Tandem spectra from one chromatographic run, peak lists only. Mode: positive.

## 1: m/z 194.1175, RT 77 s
91.054 30
107.049 40
121.065 455
135.044 182
149.060 641
151.075 72
163.039 18
167.070 110
176.107 23
194.118 1000

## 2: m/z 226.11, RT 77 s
91.054 25
105.070 89
133.065 191
151.075 461
163.039 38
163.075 164
181.050 65
181.086 50
208.098 297
208.133 1000

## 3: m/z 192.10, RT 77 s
88.021 62
91.054 36
119.049 632
119.994 545
123.964 37
147.044 195
149.060 135
165.055 563
174.091 33
192.102 1000

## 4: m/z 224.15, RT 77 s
84.081 87
102.091 73
103.054 16
137.060 23
149.060 42
179.034 424
179.070 1000
192.102 80
206.081 34
224.146 188

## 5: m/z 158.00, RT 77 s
78.997 94
97.008 428
98.060 26
106.992 490
116.071 12
125.003 1000
148.019 18
158.003 19

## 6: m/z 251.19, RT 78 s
117.091 457
119.049 224
163.075 555
164.107 709
178.086 101
181.086 108
192.102 320
206.081 158
206.120 116
206.154 1000

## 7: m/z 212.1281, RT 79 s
121.065 149
133.065 14
149.060 512
151.076 40
163.075 11
167.034 16
167.071 110
194.118 1000
212.129 55

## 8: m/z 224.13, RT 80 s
84.081 71
102.091 67
137.060 16
149.060 33
179.034 463
179.070 1000
192.102 74
206.081 39
215.141 20
224.128 111

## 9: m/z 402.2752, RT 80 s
127.039 40
164.107 59
194.118 50
223.111 38
239.107 128
251.106 55
296.164 38
312.159 1000
314.175 93
357.218 395

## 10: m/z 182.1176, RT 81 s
91.054 51
107.049 33
119.049 485
121.065 11
137.060 173
164.107 1000
182.117 35

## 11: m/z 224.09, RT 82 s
84.081 57
102.091 55
137.060 21
149.060 40
179.034 569
179.070 1000
192.102 72
206.081 51
215.142 17
224.092 248

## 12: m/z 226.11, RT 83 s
91.054 25
105.070 94
133.065 191
151.075 472
163.039 65
163.075 169
181.050 100
181.086 52
208.097 541
208.133 1000

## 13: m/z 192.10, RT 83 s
88.021 42
91.054 41
93.070 13
119.049 615
119.994 291
123.964 13
147.044 179
149.060 133
165.055 559
192.102 1000

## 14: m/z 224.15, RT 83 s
84.081 63
102.091 69
137.060 25
143.034 17
149.060 34
179.034 553
179.070 1000
192.102 84
206.081 52
224.146 163

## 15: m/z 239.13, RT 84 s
84.081 36
102.091 71
121.065 57
149.060 177
151.075 16
167.070 19
194.118 1000
221.165 15
224.128 43
239.133 102

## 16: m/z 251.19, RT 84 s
117.091 668
119.049 193
163.076 652
164.107 789
178.086 127
192.101 316
206.081 201
206.117 157
206.154 1000
233.131 156

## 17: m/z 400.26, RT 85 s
164.107 69
169.050 15
192.102 40
209.096 14
227.006 11
237.090 12
265.086 297
310.143 1000
355.203 231
383.097 12

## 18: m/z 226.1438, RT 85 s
91.054 27
105.070 105
133.065 189
151.075 480
163.075 170
181.050 37
181.086 51
208.098 186
208.133 1000
226.143 49

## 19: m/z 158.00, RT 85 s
78.997 95
97.008 411
98.060 32
106.992 478
125.003 1000
130.007 11
148.019 16
158.003 18

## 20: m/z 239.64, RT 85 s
84.081 73
102.091 146
121.065 76
149.060 195
167.070 18
194.118 1000
195.029 19
195.121 62
222.076 35
224.128 50

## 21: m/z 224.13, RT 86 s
84.081 68
102.091 58
137.060 26
149.060 40
179.034 592
179.070 1000
192.102 80
206.081 61
215.141 17
224.128 117

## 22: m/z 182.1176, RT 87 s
91.054 51
107.049 43
119.049 469
121.065 13
137.060 162
164.107 1000
182.117 39

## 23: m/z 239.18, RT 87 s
84.081 81
102.091 175
121.065 64
149.060 183
151.075 20
167.070 22
194.118 1000
215.123 18
221.165 13
224.128 87

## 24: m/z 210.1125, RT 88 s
119.049 87
147.044 71
149.060 28
165.055 572
192.102 1000
210.112 122

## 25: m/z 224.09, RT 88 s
84.081 46
102.091 45
137.060 16
149.060 35
179.034 595
179.070 1000
192.102 73
195.029 15
206.081 76
224.092 260

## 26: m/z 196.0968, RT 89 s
105.033 11
121.065 31
133.028 101
133.065 21
151.039 642
151.075 77
164.107 10
165.055 27
178.086 1000
196.097 184

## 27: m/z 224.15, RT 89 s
83.049 17
84.081 59
102.091 52
137.060 18
149.060 41
179.034 598
179.070 1000
192.102 68
206.081 66
224.147 131

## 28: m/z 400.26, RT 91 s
119.049 11
164.107 93
169.050 13
192.102 44
237.092 13
265.086 287
310.143 1000
355.202 168

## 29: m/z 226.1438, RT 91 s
79.054 17
91.054 21
105.070 94
133.065 184
151.075 460
163.075 164
165.091 15
181.086 53
208.133 1000
226.143 50

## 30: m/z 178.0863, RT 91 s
88.022 42
91.054 34
105.033 37
119.049 87
133.028 118
133.065 29
151.039 1000
160.076 34
165.055 16
178.086 229

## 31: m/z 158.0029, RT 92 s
78.997 95
97.008 407
98.060 35
106.992 499
125.003 1000
130.008 11
148.019 14
158.003 21

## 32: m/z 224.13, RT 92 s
84.081 57
102.091 54
137.060 21
149.060 43
179.034 643
179.070 1000
192.102 70
206.081 93
215.141 16
224.128 111

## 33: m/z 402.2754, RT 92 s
164.107 103
178.123 42
194.118 101
208.134 38
221.165 74
239.107 117
251.107 55
312.159 1000
314.176 106
357.217 460

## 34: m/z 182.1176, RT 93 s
91.054 50
107.049 35
119.049 477
121.065 12
137.060 159
164.107 1000
182.118 34

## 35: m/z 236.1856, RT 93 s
84.081 52
102.091 437
120.102 31
141.054 7
160.133 7
208.024 11
218.082 15
218.118 16
218.175 32
236.186 1000

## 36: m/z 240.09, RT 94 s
149.060 64
150.063 89
194.118 160
195.029 586
195.066 122
195.121 689
208.097 91
222.076 1000
222.110 219
240.086 254

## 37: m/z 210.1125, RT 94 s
91.054 11
119.049 86
147.044 81
149.060 27
151.039 48
165.055 733
192.102 1000
210.113 179

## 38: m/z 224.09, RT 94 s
84.081 56
102.091 47
137.060 21
149.060 42
179.034 758
179.070 1000
192.102 76
195.029 17
206.081 124
224.092 320

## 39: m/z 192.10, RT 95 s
91.054 54
119.049 608
119.994 80
123.965 21
147.044 228
149.060 133
151.039 29
160.087 13
165.055 609
192.102 1000

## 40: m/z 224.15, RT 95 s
84.081 54
102.091 45
137.060 21
149.060 36
179.034 676
179.070 1000
192.102 82
195.029 17
206.081 118
224.147 134

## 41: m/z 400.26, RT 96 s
119.049 15
164.107 152
169.049 13
181.101 14
192.102 80
237.092 18
237.160 13
265.086 271
310.143 1000
355.202 158

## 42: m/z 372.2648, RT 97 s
85.028 18
151.075 47
164.107 234
178.123 177
208.133 201
221.165 356
237.091 322
282.148 1000
327.207 295
355.106 20

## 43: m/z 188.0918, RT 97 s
84.045 268
86.060 187
96.044 180
106.086 72
114.055 434
126.055 264
128.071 1000
146.081 788
156.066 382
188.092 167

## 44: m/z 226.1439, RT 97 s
79.054 17
91.054 22
105.070 92
133.065 182
151.075 447
163.075 172
181.086 66
194.118 23
208.133 1000
226.143 51

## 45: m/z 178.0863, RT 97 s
88.021 18
91.054 15
105.033 51
119.049 48
133.029 115
133.065 19
151.039 1000
160.075 12
178.086 201

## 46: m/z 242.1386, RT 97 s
121.065 438
149.060 865
165.055 78
167.070 586
179.070 405
192.102 479
210.113 169
214.971 83
224.128 1000
242.136 409

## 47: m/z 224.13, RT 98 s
84.081 48
102.091 55
137.060 18
149.060 42
179.034 733
179.070 1000
192.102 66
195.029 20
206.081 159
224.128 109

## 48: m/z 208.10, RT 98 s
79.054 23
91.054 33
105.070 122
133.065 110
151.075 379
163.039 1000
163.076 50
181.050 31
184.969 20
208.097 395

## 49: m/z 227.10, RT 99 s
100.112 413
134.068 120
151.075 108
152.079 351
164.079 127
182.045 604
209.094 57
209.137 1000
209.165 145
227.103 276

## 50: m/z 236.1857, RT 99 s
84.081 54
88.076 5
102.091 412
117.091 6
120.102 33
141.055 7
160.133 10
218.118 12
218.175 40
236.186 1000

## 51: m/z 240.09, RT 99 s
89.060 38
149.060 41
194.117 71
195.029 550
195.065 73
195.121 345
208.097 53
222.076 1000
222.109 114
240.087 241

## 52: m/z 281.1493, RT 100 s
87.092 43
123.079 68
134.096 83
136.062 41
147.161 51
208.134 58
245.129 186
263.104 52
263.140 210
281.150 1000

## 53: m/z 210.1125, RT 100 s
91.054 16
119.049 91
147.044 117
149.060 28
151.039 68
165.055 709
179.034 22
179.070 10
192.102 1000
210.112 151

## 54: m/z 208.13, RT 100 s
79.054 23
91.054 26
105.070 102
133.065 89
151.075 299
163.039 1000
163.075 41
179.034 20
181.050 24
208.134 250

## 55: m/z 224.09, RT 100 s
84.081 47
102.091 40
137.060 20
149.060 43
179.034 888
179.070 1000
192.102 74
195.029 19
206.081 226
224.092 381

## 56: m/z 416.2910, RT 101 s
164.107 99
194.118 74
208.133 115
281.117 421
294.148 65
296.164 84
326.139 71
326.175 1000
339.208 53
371.233 225

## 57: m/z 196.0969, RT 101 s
105.033 15
133.028 113
151.039 642
151.074 27
178.086 1000
196.097 179

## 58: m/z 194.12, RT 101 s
107.049 32
121.065 186
121.088 26
135.044 184
149.060 264
151.075 23
163.039 39
167.070 54
176.107 14
194.118 1000

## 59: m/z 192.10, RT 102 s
91.054 39
119.049 656
119.994 66
123.964 15
147.044 191
149.060 130
160.087 70
165.055 540
174.091 15
192.102 1000

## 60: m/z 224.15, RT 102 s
84.081 55
102.091 47
137.060 19
149.060 42
179.034 905
179.070 1000
192.102 66
195.029 20
206.081 247
224.147 122

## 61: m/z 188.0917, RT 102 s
84.044 529
86.060 183
96.044 138
114.055 382
126.055 559
128.071 1000
146.081 761
156.066 385
179.112 102
188.092 188

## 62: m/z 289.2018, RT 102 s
107.049 28
113.107 50
139.111 56
140.118 62
183.161 906
198.957 26
216.967 25
244.015 405
271.108 68
289.201 1000

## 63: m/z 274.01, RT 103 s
139.007 11
168.133 16
228.950 1000
274.007 464

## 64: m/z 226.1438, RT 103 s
103.054 29
105.070 96
133.065 186
149.060 26
151.075 457
163.075 174
181.086 97
194.118 54
208.133 1000
226.143 51

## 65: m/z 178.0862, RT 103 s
105.034 47
119.049 17
133.028 120
151.039 1000
178.086 150

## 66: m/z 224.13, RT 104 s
84.081 46
102.091 40
137.060 18
149.060 40
179.034 1000
179.070 950
192.102 66
195.029 23
206.081 289
224.128 115

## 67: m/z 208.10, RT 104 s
79.054 24
91.054 28
105.070 106
133.065 90
151.075 337
163.039 1000
163.075 47
165.091 18
181.050 22
208.097 364

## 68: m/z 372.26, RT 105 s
151.075 76
164.107 320
178.123 270
208.134 296
221.165 477
237.091 297
282.148 1000
327.176 80
327.209 288
355.108 78

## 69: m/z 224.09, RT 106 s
84.081 34
102.091 30
137.059 15
149.060 29
179.034 1000
179.070 775
192.102 55
195.029 20
206.081 318
224.092 428

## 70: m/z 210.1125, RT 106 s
91.054 12
119.049 92
147.044 88
149.060 31
165.055 669
179.034 58
192.102 1000
210.113 142

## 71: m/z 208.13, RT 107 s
79.054 28
91.054 31
105.070 128
133.065 117
151.075 375
163.039 1000
163.075 55
165.091 19
170.107 23
208.133 282

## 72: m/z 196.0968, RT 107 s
105.033 16
133.028 115
151.039 634
151.074 17
178.086 1000
196.097 178

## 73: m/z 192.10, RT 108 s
91.054 44
119.049 534
119.993 55
138.091 27
147.044 153
149.060 97
160.087 106
165.055 481
174.091 32
192.102 1000

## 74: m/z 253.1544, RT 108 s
87.092 109
147.044 235
147.160 267
151.075 196
190.086 100
192.102 85
208.099 140
208.133 1000
235.144 671
253.157 169

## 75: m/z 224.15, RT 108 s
84.081 37
102.091 29
149.060 28
179.034 1000
179.070 668
192.102 46
195.029 21
197.044 14
206.081 344
224.146 82

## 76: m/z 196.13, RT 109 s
105.033 16
133.028 110
151.039 617
151.074 18
178.086 1000

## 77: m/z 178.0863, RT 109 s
105.034 44
119.049 17
133.028 115
151.039 1000
178.086 155

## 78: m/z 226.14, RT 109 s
103.054 46
105.070 106
133.065 189
149.060 55
151.075 470
163.075 175
181.086 152
194.118 112
208.133 1000
226.143 52

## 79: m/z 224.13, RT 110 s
84.081 27
102.091 22
149.060 22
179.034 1000
179.070 502
192.102 36
195.029 21
197.044 11
206.081 385
224.128 64

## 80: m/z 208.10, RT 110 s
79.054 34
91.054 41
105.070 164
133.065 147
151.075 475
163.039 1000
163.075 67
170.107 102
186.120 21
208.096 371

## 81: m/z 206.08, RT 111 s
107.049 54
116.053 19
119.049 23
133.028 72
161.023 51
178.085 23
179.034 1000
188.071 45
188.107 81
206.080 360

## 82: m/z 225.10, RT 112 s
84.081 30
162.091 28
179.034 256
179.070 102
180.037 1000
180.073 393
193.103 26
194.118 40
207.085 480
207.149 40

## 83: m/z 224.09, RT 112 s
84.081 18
102.091 14
149.060 14
179.034 1000
179.070 313
192.102 23
195.029 18
197.044 12
206.081 419
224.092 419

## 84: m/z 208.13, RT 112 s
79.054 36
91.054 50
105.070 207
133.065 177
151.075 635
163.039 1000
163.075 90
170.107 150
186.120 32
208.133 374

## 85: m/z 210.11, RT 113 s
91.054 13
119.049 94
137.060 11
147.044 96
149.060 30
165.055 852
179.034 54
179.069 14
192.102 1000
210.113 189

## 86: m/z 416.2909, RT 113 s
164.107 41
208.133 56
221.096 40
251.107 53
253.122 70
281.117 358
296.164 52
326.175 1000
328.191 34
371.233 270

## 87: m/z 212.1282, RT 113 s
89.060 83
121.065 107
135.044 184
137.060 315
149.060 337
167.034 238
167.071 1000
180.102 436
194.118 632
212.128 281

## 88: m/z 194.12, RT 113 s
91.054 21
107.049 37
121.065 157
121.089 34
135.044 186
149.060 214
151.076 25
163.039 51
167.070 38
194.118 1000

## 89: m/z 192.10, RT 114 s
91.054 40
119.049 515
119.994 59
133.065 97
147.044 138
147.957 37
149.060 120
165.055 465
170.107 64
192.102 1000

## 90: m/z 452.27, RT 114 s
251.107 78
253.122 214
281.116 75
294.149 80
296.164 157
326.175 1000
328.191 128
339.208 94
362.056 80
371.233 908

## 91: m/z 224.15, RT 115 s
84.081 22
102.091 20
149.060 19
179.034 1000
179.070 358
192.102 27
195.029 23
197.045 13
206.081 266
224.146 49

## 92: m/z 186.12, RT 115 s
120.057 71
126.055 80
148.080 46
149.088 38
157.085 29
165.070 29
170.107 1000
177.115 88
178.078 31
179.085 48

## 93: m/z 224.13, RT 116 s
84.081 30
102.091 25
149.060 25
179.034 1000
179.070 451
192.102 31
195.029 24
197.044 12
206.081 209
224.128 62

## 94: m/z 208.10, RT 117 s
79.054 30
91.054 40
105.070 131
133.065 121
151.075 422
163.039 1000
163.075 56
170.107 235
186.120 36
208.097 406

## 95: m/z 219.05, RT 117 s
112.991 169
131.002 249
133.017 272
149.012 130
151.028 121
171.033 85
189.044 660
191.059 1000
207.054 143
209.070 210

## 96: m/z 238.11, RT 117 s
84.081 27
135.044 26
156.998 33
192.102 26
193.050 1000
193.107 35
206.081 41
215.040 32
220.096 32
238.107 195

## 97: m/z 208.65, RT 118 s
79.054 15
91.054 21
105.070 72
133.065 60
151.075 199
163.039 297
163.075 24
164.042 52
170.107 1000
186.120 110

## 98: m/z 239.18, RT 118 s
89.060 78
115.039 30
121.065 64
133.086 30
149.060 188
176.016 478
194.053 44
194.118 1000
221.074 249
239.179 23

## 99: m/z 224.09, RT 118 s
84.081 31
102.091 26
149.060 25
179.034 1000
179.070 451
192.102 32
195.029 22
197.044 14
206.081 165
224.092 406

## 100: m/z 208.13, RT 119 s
79.054 29
91.054 35
105.070 138
133.065 117
151.075 411
163.039 1000
163.075 53
170.107 331
190.086 34
208.133 320

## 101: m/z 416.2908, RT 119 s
164.107 36
208.133 44
221.097 37
251.106 68
253.122 103
281.117 299
296.164 77
326.175 1000
328.191 53
371.233 298

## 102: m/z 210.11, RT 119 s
91.054 12
119.049 82
147.044 96
149.060 27
165.055 1000
171.110 16
179.034 74
179.069 13
192.102 838
210.113 218

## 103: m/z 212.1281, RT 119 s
121.065 163
133.065 91
137.060 125
149.060 582
151.075 234
167.034 272
167.070 519
180.102 85
194.118 1000
212.127 138

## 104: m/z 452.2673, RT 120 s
251.107 83
253.122 224
294.149 84
296.164 166
326.175 918
328.190 138
339.207 93
362.057 103
371.233 1000
416.289 57

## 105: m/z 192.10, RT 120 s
91.054 43
119.049 623
133.065 44
147.044 154
147.957 41
149.060 137
165.055 539
170.107 151
174.091 53
192.102 1000

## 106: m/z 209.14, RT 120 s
148.080 40
149.088 34
151.076 22
152.079 56
157.085 23
163.039 36
164.042 125
164.107 32
170.107 1000
186.120 64

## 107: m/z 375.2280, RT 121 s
194.118 54
209.096 102
211.112 18
221.096 26
237.091 334
239.107 42
251.107 20
267.101 82
312.159 245
330.170 1000

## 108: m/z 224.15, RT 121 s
84.081 46
102.091 39
149.060 27
179.034 1000
179.070 465
192.102 30
195.029 21
197.044 12
206.081 100
224.146 63

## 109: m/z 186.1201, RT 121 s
120.057 33
126.055 58
148.080 46
149.088 20
157.085 30
165.070 26
170.107 1000
177.115 38
179.086 42
181.065 21

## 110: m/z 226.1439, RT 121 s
105.070 104
121.065 46
133.065 208
149.060 126
151.075 491
163.075 176
181.086 68
194.118 304
208.133 1000
226.143 52

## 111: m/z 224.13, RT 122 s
84.081 43
102.091 38
149.060 26
179.034 1000
179.070 459
192.102 32
195.029 25
197.045 14
206.081 70
224.128 77

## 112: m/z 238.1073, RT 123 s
84.081 31
135.044 37
156.998 29
192.102 37
193.050 1000
206.081 43
215.040 30
220.096 32
220.133 40
238.107 176

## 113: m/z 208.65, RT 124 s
91.054 27
105.070 116
133.065 90
151.075 316
152.079 24
163.039 244
163.075 40
164.043 41
170.107 1000
186.120 31

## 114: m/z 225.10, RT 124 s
84.081 48
102.091 42
139.034 58
179.034 262
179.070 114
180.037 1000
180.074 505
203.062 69
207.086 52
207.150 60

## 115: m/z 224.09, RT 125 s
84.081 23
102.091 23
149.060 21
179.034 1000
179.070 396
192.102 24
195.029 21
197.045 14
206.081 42
224.092 435

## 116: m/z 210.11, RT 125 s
104.118 15
119.049 53
147.044 72
149.060 16
165.055 1000
171.110 17
179.034 80
179.070 12
192.102 546
210.113 223

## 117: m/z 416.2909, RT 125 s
208.133 55
251.107 98
253.122 177
281.117 188
294.149 61
296.164 123
326.175 1000
328.191 89
339.208 56
371.233 362

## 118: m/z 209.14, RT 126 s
75.044 36
106.073 48
134.068 48
148.080 35
151.076 63
152.079 149
163.039 41
164.042 148
170.107 1000
186.121 32

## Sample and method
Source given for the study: environmental samples
Acquired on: Q Exactive
Preparation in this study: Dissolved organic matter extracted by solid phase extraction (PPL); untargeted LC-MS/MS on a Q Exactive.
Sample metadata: material: coral reef dissolved organic matter (PPL extract); setting: coral reef incubation experiment; extract: solid phase extraction PPL
Title: Coral reef DOM - REACTOME Hawaii 2017
